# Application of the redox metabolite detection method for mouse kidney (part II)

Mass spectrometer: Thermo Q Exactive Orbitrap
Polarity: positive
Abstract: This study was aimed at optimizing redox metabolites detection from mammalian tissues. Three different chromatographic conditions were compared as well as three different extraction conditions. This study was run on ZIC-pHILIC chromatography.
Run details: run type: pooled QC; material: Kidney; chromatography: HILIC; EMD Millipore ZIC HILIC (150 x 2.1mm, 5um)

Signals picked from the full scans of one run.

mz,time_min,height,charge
370.754,20.66,6.6e4,-
336.810,20.66,6.3e4,-
582.709,20.66,6.2e4,-
362.812,20.66,5.2e4,-
662.681,20.66,4.8e4,-
290.832,20.66,4.7e4,-
638.701,20.66,4.6e4,-
422.814,20.66,4.1e4,-
288.007,20.66,4.0e4,-
658.613,20.66,3.7e4,-
608.751,20.66,3.6e4,-
456.725,20.66,3.6e4,-
544.688,20.66,3.6e4,-
720.621,20.66,3.5e4,-
584.706,20.66,3.3e4,-
300.811,20.68,2.4e5,-
376.788,20.68,1.7e5,-
644.709,20.68,7.6e4,-
624.725,20.68,4.8e4,-
262.856,20.68,4.8e4,-
402.783,20.68,4.5e4,-
438.788,20.68,4.3e4,-
562.724,20.68,3.7e4,-
372.752,20.68,3.5e4,-
518.717,20.68,3.3e4,-
334.787,20.68,3.2e4,-
560.662,20.68,3.1e4,-
576.701,20.68,3.1e4,-
698.639,20.68,3.0e4,-
512.712,20.71,3.8e4,-
376.803,20.71,3.8e4,-
355.105,20.71,3.6e4,-
552.704,20.73,2.9e4,-
250.897,20.76,8.4e4,-
370.799,20.78,4.2e4,-
218.139,20.81,3.1e4,-
318.813,20.81,2.9e4,-
